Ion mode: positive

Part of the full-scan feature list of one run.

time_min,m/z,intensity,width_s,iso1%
7.68,782.565,8.5e5,3,31
7.68,725.555,7.5e5,3,34
7.68,263.237,6.7e5,3,15
7.68,808.580,2.6e5,3,38
7.68,780.549,1.9e5,3,36
7.68,245.227,1.6e5,3,15
7.68,810.593,1.2e5,4,30
7.68,806.563,6.7e4,3,34
7.69,337.168,1.6e5,4,17
7.69,756.549,7.4e4,3,33
7.73,313.275,1.4e5,3,16
7.79,282.222,1.8e5,3,-
7.82,357.299,7.8e4,3,17
7.82,339.291,1.2e5,3,18
7.85,307.264,1.3e5,3,16
7.85,198.185,7.5e4,59,-
7.91,139.990,1.2e5,25,-
7.97,494.360,5.4e5,4,21
7.98,516.344,1.8e5,4,20
8.01,520.378,1.7e5,4,23
8.02,338.342,1.0e5,4,21
8.02,406.329,2.0e5,6,19
8.07,198.187,7.6e4,53,13
8.14,832.577,9.8e4,3,39
8.14,782.565,1.4e6,3,32
8.14,725.555,1.1e6,3,36
8.14,808.581,4.3e5,3,38
8.14,780.551,3.4e5,3,35
8.14,810.592,1.6e5,3,29
8.14,756.548,1.2e5,3,33
8.14,806.564,1.1e5,3,35
8.14,768.576,6.5e4,3,33
8.22,196.171,2.4e5,115,-
8.59,413.266,8.1e5,4,18
8.59,391.283,7.4e4,4,22
8.75,338.342,5.8e5,3,18
9.54,553.388,1.1e5,4,27
10.19,429.373,1.1e5,5,47
10.58,144.984,2.0e6,2,-
10.58,103.956,1.2e6,2,1
10.58,146.982,8.8e5,2,3
10.58,413.267,7.5e4,3,22
10.58,493.312,1.2e5,2,22
10.58,537.338,1.0e5,2,25
10.58,449.286,1.0e5,2,20
10.58,581.362,7.9e4,2,29
10.58,405.262,7.2e4,2,21
10.59,124.088,5.7e5,6,-
10.59,226.952,9.9e4,2,-
10.59,850.551,5.3e5,1,35
10.59,247.167,2.0e5,2,-
10.59,876.563,1.8e5,1,40
10.59,349.183,1.0e5,2,12
10.59,878.580,9.8e4,1,-
10.59,261.130,6.6e4,2,-
10.59,305.157,6.6e4,2,11
10.60,782.565,2.8e6,2,35
10.60,808.582,1.0e6,2,38
10.60,810.595,6.3e5,2,33
10.60,756.548,2.7e5,2,33
10.60,798.540,1.6e5,1,33
10.60,725.553,1.2e5,1,38
10.60,768.581,1.1e5,2,24
10.60,782.851,9.3e4,1,-
10.60,230.141,8.2e4,2,-
10.60,832.578,8.0e4,2,-
10.60,834.592,7.7e4,2,-
10.60,836.613,7.0e4,2,39
10.60,760.582,3.7e6,2,39
10.60,786.600,1.5e6,2,37
10.60,788.613,6.5e5,2,32
10.60,214.918,4.7e5,2,-
10.60,734.566,3.7e5,2,34
10.60,746.600,1.9e5,2,40
10.60,255.945,1.5e5,2,-
10.60,760.863,1.4e5,2,-
10.60,758.565,9.6e4,1,23
10.60,780.552,9.0e4,2,32
10.60,344.874,6.6e4,2,-
10.61,399.772,4.3e5,2,43
10.61,703.572,1.9e5,2,40
10.61,412.779,1.8e5,2,41
10.61,478.328,1.6e5,2,23
10.61,705.587,1.4e5,2,35
10.61,814.639,1.0e5,2,48
10.61,504.344,8.6e4,2,27
10.61,413.786,8.5e4,2,39
10.61,744.568,7.8e4,2,-
10.61,371.264,7.1e4,2,54
10.61,139.990,4.1e5,2,4
10.61,813.678,1.3e5,2,-
10.61,98.961,8.2e4,3,-
10.62,137.987,7.3e4,6,16
10.67,128.951,2.3e5,40,-
10.67,158.960,9.7e4,14,-
10.67,97.992,8.7e4,15,-
10.69,125.987,2.7e5,17,-
10.70,130.967,3.4e5,14,3
10.90,154.991,8.1e4,29,-
10.92,113.964,4.2e5,37,-
11.00,214.917,1.1e6,1,-
11.00,84.958,9.7e5,1,-
11.00,298.042,9.4e4,1,-
11.11,141.959,3.3e5,39,4
11.50,214.917,1.2e6,1,-
11.50,84.959,1.0e6,1,1
11.50,344.876,2.1e5,2,-
11.50,298.042,1.2e5,1,12
11.50,238.884,1.2e5,2,-
11.50,232.928,1.1e5,3,-
11.50,279.094,7.4e4,1,-
